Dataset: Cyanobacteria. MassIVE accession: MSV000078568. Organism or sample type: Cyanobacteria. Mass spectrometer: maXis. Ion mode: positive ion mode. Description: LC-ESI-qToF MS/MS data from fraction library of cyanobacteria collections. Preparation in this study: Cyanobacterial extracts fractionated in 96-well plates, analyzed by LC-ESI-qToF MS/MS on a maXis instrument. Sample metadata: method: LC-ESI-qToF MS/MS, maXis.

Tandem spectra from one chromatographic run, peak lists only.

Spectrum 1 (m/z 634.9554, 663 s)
**Abundant** 226.9507	362.9258	430.9131
**Less abundant** 103.8707	158.9624	294.9470	363.9217	364.9283	431.9176	455.3014	482.5317	494.4758	498.9034	499.9117	536.5953	566.8853	598.8922	633.4214
**Low abundance** 205.0896	242.9218	272.1908	281.0807	292.9243	346.3500	377.2233	434.8770	500.9267	523.5904	537.5471	567.2276	567.9910	569.3278	630.6069	631.3417	631.6868

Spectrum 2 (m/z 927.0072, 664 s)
**Abundant** 494.5660
**Less abundant** 226.9534	312.8434	378.9026	495.5699	509.5824	923.0230
**Low abundance** 158.9597	200.9553	218.9182	227.9490	282.9091	306.8986	312.1258	316.2352	373.1604	377.2349	404.9009	448.8992	465.0647	495.6625	498.8923	508.5497	515.9138	524.6793	524.8251	583.8948	610.8541	631.8818	660.8221	663.0577	719.8610	726.6473	792.8063	857.6786	880.7623

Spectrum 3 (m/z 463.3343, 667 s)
**Abundant** 158.9635	226.9517
**Less abundant** 149.0173	189.0820	205.8861	214.2475	227.9526	243.1241	269.9732	336.6752	393.2095	395.2058	395.3206	404.4016	415.1900	415.2670	419.4057	461.4850

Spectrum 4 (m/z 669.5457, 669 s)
**Abundant** 226.9499	362.9259	667.3889
**Less abundant** 136.1161	149.1297	158.9620	163.0727	265.9639	284.2706	294.9438	310.9149	311.2956	325.8924	340.3772	356.9418	363.9276	371.0961	401.9363	431.9243	460.9937	464.8387	530.8354	530.9171	533.1112	533.9064	537.9119	538.5840	569.7822	610.7231	648.7129	659.4878	666.9882	667.1298	667.5616	667.6593	667.9473

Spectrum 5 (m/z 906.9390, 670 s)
**Abundant** 226.9510	430.9155
**Less abundant** 158.9630	227.9510	242.9288	265.9599	354.8094	362.9254	371.1575	494.5689	498.9112	503.2892	538.2746	559.2664	561.1128	625.2728	634.8719	702.8572	770.8445	838.8486	839.8345	903.5562	904.5591
**Low abundance** 177.0450	289.2346	301.1740	328.8919	430.3459	488.5212	515.2421	537.4715	563.3070	634.9441	772.8349	828.7728	888.0090

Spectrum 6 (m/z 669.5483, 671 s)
**Abundant** 226.9508
**Less abundant** 120.0037	158.9627	225.8721	227.9523	248.8798	251.1738	254.2901	284.2672	298.9779	310.8306	311.2897	326.8810	339.3791	362.9246	402.1795	406.8907	429.2812	430.9103	495.5620	498.8956	500.9325	505.1952	512.5847	537.9206	623.3234	655.5021	658.5066	661.1904	665.8913	666.6053	666.7903	666.9880	667.3981	667.9316	667.9727

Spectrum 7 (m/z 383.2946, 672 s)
**Abundant** 342.2239	344.2200
**Less abundant** 231.1137	259.1470	315.2115	316.2160	317.2097	343.2244	345.2241
**Low abundance** 61.9157	91.9379	105.9504	121.9659	132.9811	145.0105	147.0208	151.0171	175.0176	177.0519	187.0303	191.0662	203.0836	207.0820	214.0577	217.1031	219.1028	229.1025	230.1067	232.1180	246.1360	260.1499	261.1416	274.1692	275.1609	318.2162	340.2496

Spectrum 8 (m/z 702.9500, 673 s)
**Abundant** 226.9518	430.9162
**Less abundant** 158.9662	294.9386	362.9295	431.9208	498.9002	566.8901	634.8782	669.4700	701.4113
**Low abundance** 90.9787	130.0582	224.9081	226.9121	227.0027	339.2412	346.7859	362.8782	363.9408	389.3229	401.9258	422.1712	432.9178	448.8223	494.5614	499.9004	536.5743	569.3000	618.4466	634.9365	635.8796	667.5076	669.9752	699.4949	701.3990

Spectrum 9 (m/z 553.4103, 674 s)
**Abundant** 497.2810
**Less abundant** 441.2169	498.2819	499.2817	508.5667	551.3561	551.6326
**Low abundance** 154.1219	216.9295	226.9609	254.2868	282.2788	296.3320	297.3332	309.2655	309.7137	343.1340	343.2151	360.9057	379.2269	420.1006	420.2516	420.8880	430.9216	447.9120	464.5316	482.3058	493.5460	494.5589	495.5685	500.2935	506.5178	516.2745	534.5571	550.6221	551.8324

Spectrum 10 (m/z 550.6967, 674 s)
**Abundant** 497.2814	498.2829
**Less abundant** 441.2170
**Low abundance** 93.0922	190.1570	191.1435	235.0479	270.3206	281.0764	298.3105	298.3390	301.3514	364.1721	377.2452	402.3479	444.2972	455.3088	476.9754	481.2662	499.2946	506.9165	508.5454	538.3090	548.3354	548.3702	548.8295

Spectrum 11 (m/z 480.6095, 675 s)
**Abundant** 174.9514	226.9503	256.2956	306.9170	310.1189	397.9286	408.4499	414.0997	437.9706	438.5089	441.2965
**Less abundant** 146.1170	183.9751	246.8340	254.2870	257.3012	343.1254	432.2388	478.5082

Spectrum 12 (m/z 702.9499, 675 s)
**Abundant** 226.9503	430.9149
**Less abundant** 158.9639	294.9375	362.9250	498.9015	566.8847
**Low abundance** 90.9784	129.9874	161.0156	171.1007	221.1832	227.9591	299.1261	325.0487	328.0840	363.9301	368.3411	381.3055	431.9183	460.8356	494.5766	522.5907	579.2700	634.8967	634.9442	636.9868	642.5641	649.7576	669.4644	669.9742	699.6247	700.5916	701.3998

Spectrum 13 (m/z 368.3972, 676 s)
**Abundant** 282.3148	326.3423
**Less abundant** 283.3188	309.3376	327.3440
**Low abundance** 184.8911	253.8776	284.3140	308.3305

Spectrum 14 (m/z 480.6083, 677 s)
**Abundant** 256.2614	256.2996	441.2974
**Less abundant** 140.9551	158.9615	158.9790	226.9501	230.2448	238.2214	270.3362	277.1817	279.0203	325.1346	330.8652	342.2262	345.1297	363.2178	371.1701	385.2363	450.8800	462.5072	464.5187	464.7954	473.4593	477.4036	478.5000

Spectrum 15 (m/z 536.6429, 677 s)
**Abundant** 270.3119	284.2932
**Less abundant** 128.9524	226.9500	242.2374	253.8712	255.3001	265.9532	266.9830	274.8343	282.3143	285.2899	289.7897	294.7911	299.3048	302.8062	319.7920	336.8138	340.3572	360.8360	371.1457	397.1189	401.9447	402.9700	424.4499	444.3707	452.7963	453.7895	466.5347	506.5647	518.5719	520.5784	533.2349	534.4304	534.5571	534.6013

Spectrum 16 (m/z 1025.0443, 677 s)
**Abundant** 494.5666
**Less abundant** 158.9607	226.9525	272.9405	362.9296	368.3559	370.3908	405.9036	430.9123	495.5726	919.8199	955.6519	992.3064	1022.6924
**Low abundance** 207.9528	242.9267	244.9240	292.9557	301.1047	322.9743	375.2671	497.5695	516.1727	567.8975	639.0874	702.8726	725.1049	753.6702	832.3166	856.7390	885.7977	897.2540	929.7451	931.2870	969.8726	982.2578

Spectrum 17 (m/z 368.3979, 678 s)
**Abundant** 282.3158	326.3413
**Less abundant** 283.3182	308.3300	327.3439
**Low abundance** 309.3337

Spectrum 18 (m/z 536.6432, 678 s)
**Abundant** 226.9476	265.9615	284.2962	285.2961	521.5918	534.5614
**Less abundant** 129.9871	132.9879	135.0499	215.8084	221.9707	245.0919	270.3097	274.7976	282.3273	324.3416	337.8039	340.3545	354.3681	379.8023	404.9174	448.7901	452.7915	453.7892	454.7777	471.8012	477.3943	492.5400	494.5162	495.3840	507.5724	520.5883	533.3124	533.5560	533.5974	533.8447

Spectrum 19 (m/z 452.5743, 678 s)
**Abundant** 129.9508	190.9883	226.2595	226.9571	256.2961	282.1468	331.1001	353.3184	363.7865	370.8156	382.2797	393.1704	408.4446	419.2624	424.1584	449.3650	450.4866	450.5288	450.9259

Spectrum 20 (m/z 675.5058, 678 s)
**Abundant** 226.9483	232.1630	249.2186	265.9366	365.1200	472.8900	484.8631	521.5711	609.8076	643.3903	671.7089	672.3946
**Less abundant** 127.1641	200.9499	270.8892	280.8212	315.1042	332.8551	362.9178	363.9231	401.9284	404.9334	420.1961	437.2837	494.5747	536.5850	540.8870	541.0150	541.8115	654.5894	671.6622	672.5314	673.4895

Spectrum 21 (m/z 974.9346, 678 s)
**Abundant** 226.9496
**Less abundant** 158.9647	362.9286	430.9132	438.5031	494.5641	652.0817	690.4963	702.8558	770.8545	972.5321
**Low abundance** 90.9744	174.0913	227.9492	228.9449	232.8974	247.1588	294.9425	327.1288	363.9269	431.9153	466.7319	467.5018	495.5656	498.9027	509.6055	566.9016	567.8778	592.8012	634.8676	668.0900	838.8632	861.2875	906.8079	913.6788	971.6138

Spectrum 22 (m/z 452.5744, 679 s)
**Abundant** 158.9610	217.0992	228.0481	267.3043	319.1508	328.7464	333.2904	341.9603	436.5052	450.3534	450.5047

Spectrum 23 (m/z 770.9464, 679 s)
**Abundant** 226.9514
**Less abundant** 158.9637	320.8596	362.9260	430.9156	498.8973	634.8677
**Low abundance** 96.0389	122.0917	216.9380	256.9620	292.9583	296.8680	324.9507	326.8692	352.9139	362.9715	364.9141	371.1524	420.8076	431.9136	439.1411	445.2803	460.3514	494.5706	497.8712	498.9598	566.8894	574.0445	621.5887	679.4016	702.8492	703.8561	704.5759	704.8876	767.4271

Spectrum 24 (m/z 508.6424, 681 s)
**Abundant** 226.9548	256.2646	257.3029	284.2973	439.1544	506.5174	506.5639
**Less abundant** 89.9410	135.0545	143.8642	156.0939	249.1778	256.2930	257.2542	258.3040	270.3163	284.3311	285.2933	289.8300	291.8018	293.9031	355.1725	371.1592	375.1626	378.9148	385.4000	405.1097	438.2665	441.2847	460.2113	469.3299	471.3437	487.8477	505.3064	506.3090	506.4242

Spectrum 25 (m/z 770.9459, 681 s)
**Abundant** 226.9514	498.9002
**Less abundant** 158.9631	294.9348	362.9280	425.2946	430.9212	524.8488	566.8881	634.8788	635.8770	702.8712	705.8297
**Low abundance** 231.1907	243.2945	267.1259	268.9569	363.1454	363.9232	369.0129	457.3086	499.9002	500.9016	537.0601	567.8828	610.2698	630.9827	636.8982	636.9473	694.8261	698.9783	727.6519	764.6635	766.4971	767.5333	768.8239

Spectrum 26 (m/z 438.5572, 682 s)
**Abundant** 214.2486	371.1632
**Less abundant** 107.9629	139.0713	162.9938	193.0790	219.9240	221.1179	226.9981	233.0770	243.2979	244.8711	260.8855	282.3150	284.2946	293.3510	294.9347	298.3038	315.1505	321.1387	338.1190	339.6944	340.0796	343.1252	354.9854	372.1690	374.1692	389.1916	400.9893	406.2205	407.7300	435.2683	435.8248	436.4898	437.0513

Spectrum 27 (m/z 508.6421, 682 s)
**Abundant** 256.2648	256.2868	284.2918	371.1649	506.5698
**Less abundant** 228.2321	241.2627	254.2424	257.2595	269.3000	270.3097	282.2842	306.8854	331.1983	357.1559	375.2016	390.3899	434.6955	437.2510	439.1465	440.1479	441.2943	443.3310	448.4114	465.1754	467.4938	468.4840	469.3236	470.3283	471.7893	476.6952	478.2563	490.5376	506.5322	506.8003

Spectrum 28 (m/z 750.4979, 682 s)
**Abundant** 709.3792
**Less abundant** 226.9499	693.3477	710.3792	711.3783	712.3809	747.8302
**Low abundance** 158.9640	200.9446	227.2080	227.9556	236.2321	264.1389	265.9673	286.9072	335.0703	362.9235	363.9312	366.9023	430.9115	446.7652	448.8624	488.2043	515.7660	534.4535	542.9199	583.5739	653.3282	655.3324	709.4866	709.5469	713.2784	713.3839	746.8578	747.0796	748.0264

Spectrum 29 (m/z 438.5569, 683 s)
**Abundant** 371.1626
**Less abundant** 98.9672	113.0611	186.2169	186.8774	212.1091	214.2537	216.9124	270.3177	282.3179	284.9254	287.0928	299.1743	302.9831	321.8610	324.9761	357.1450	364.0227	371.8365	389.6711	398.3377	419.9360	428.8405	435.3019	436.2449	436.3488	436.4842

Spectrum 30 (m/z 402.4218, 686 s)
**Abundant** 150.0913
**Less abundant** 67.0378	103.9805	105.0746	133.0844	150.1642	151.0895	166.0877	200.9529	226.9547	253.1076	265.9625	266.0992	283.2613	295.0884	303.1594	332.2058	333.0116	337.0330	399.4302	400.2062
**Low abundance** 129.9872	132.0817	161.0988	197.9723	213.9823	257.1222	270.0006	284.2603	285.7318	333.8255	338.1079	400.1624	400.3045	400.3822

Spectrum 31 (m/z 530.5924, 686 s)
**Abundant** 226.9484
**Less abundant** 158.9528	184.8938	217.1057	227.9501	230.9338	233.9801	259.9156	283.3048	326.9456	362.9275	376.3163	397.3488	447.8804	465.2073	497.3087	518.1458	528.3884	528.5502	528.7041

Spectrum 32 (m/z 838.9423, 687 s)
**Abundant** 226.9502
**Less abundant** 158.9644	294.9391	362.9289	430.9130	432.9226	438.4937	498.9017	566.8924	567.9023	634.8795	702.8694
**Low abundance** 158.9991	175.0407	175.9555	194.0812	227.9489	228.9511	265.9726	291.1905	296.9442	301.1807	373.1458	401.9479	403.3815	437.3050	472.8921	472.9267	494.5659	524.8172	568.8890	585.4550	636.8641	700.8953	703.8643	733.9468

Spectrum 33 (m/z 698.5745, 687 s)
**Abundant** 226.9500
**Less abundant** 158.9634	311.2897	362.9174	380.2799	430.9127	498.9013	555.3759	566.8876	589.8934	634.8785	696.0113	696.4990	696.6027	696.7355
**Low abundance** 261.0912	266.8659	281.9332	283.1307	284.9015	311.3429	325.0627	360.1974	401.2184	420.8821	498.9521	507.1336	508.1829	526.3091	562.8909	578.6133	629.1049	662.7723	677.7029	695.5713	696.9704

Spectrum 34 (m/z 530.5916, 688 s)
**Abundant** 227.0051
**Less abundant** 159.0041	182.2363	243.9966	293.3365	316.8719	363.0096	395.1705	416.1667	431.0088	440.3502	465.3519	469.9077	473.3787	485.4587	527.6746	528.5024	528.7358	528.9197
**Low abundance** 182.8737	295.2794	439.9118	497.4600	525.9158	527.4597	527.7250	528.4246	528.6730

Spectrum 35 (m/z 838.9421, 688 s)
**Abundant** 227.0049	567.0269
**Less abundant** 139.8876	158.9999	226.9449	265.0088	274.0104	295.0098	363.0133	431.0206	495.4821	496.6834	499.0177	635.0281	703.0373	712.5524	743.0927	771.0413
**Low abundance** 94.9614	173.1919	201.9112	228.0116	229.0095	283.0852	291.2676	300.9668	335.2678	347.4095	365.0070	365.0983	379.0338	402.4681	494.6894	538.0533	547.6011	557.1672

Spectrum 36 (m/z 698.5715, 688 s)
**Abundant** 227.0051	431.0170	567.0242
**Less abundant** 284.0103	363.0086	402.0331	499.0226	611.9382	635.0400	696.7733
**Low abundance** 101.0052	158.9971	218.9657	243.9997	263.1974	295.0094	311.3619	324.9834	326.9850	366.0345	425.2498	432.0268	471.3629	488.9001	500.0336	534.0258	559.0070	564.8655	565.1873	631.0306	636.0252	659.4677	666.6581	694.8232	696.8234	696.8933

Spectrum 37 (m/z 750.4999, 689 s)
**Abundant** 709.7227
**Less abundant** 710.7280	711.7236	712.7267
**Low abundance** 713.7279

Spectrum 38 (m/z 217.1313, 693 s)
**Abundant** 63.0217	122.1426	148.0682	200.2266	215.2296

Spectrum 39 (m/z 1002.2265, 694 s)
**Abundant** 494.8040
**Less abundant** 227.0602	363.1003	431.1258	495.8064	496.8155
**Low abundance** 217.0228	217.2222	266.0922	295.0843	323.0049	356.3431	371.3555	381.2637	390.0473	419.0740	457.0626	492.7650	494.8972	499.1421	568.1857	580.9251	583.1726	685.7595	732.0805	737.1898	783.9731	800.1689	828.9658	834.8449	839.2717	867.3053	906.0140	933.2226	935.3430	973.9280

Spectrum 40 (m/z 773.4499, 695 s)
**Abundant** 227.0607	431.1244	473.3029
**Less abundant** 159.0414	228.0597	363.1006	417.2104	418.2177	432.1191	474.3019	494.8054	499.1436	567.1646	568.1676	635.1819	703.1929	771.8597
**Low abundance** 184.9748	201.0442	289.2315	299.3733	306.3640	321.1186	323.3912	344.2870	349.3247	361.1190	371.3399	429.3683	494.2815	500.1442	567.2463	580.6033	640.7653	661.7034	771.7147
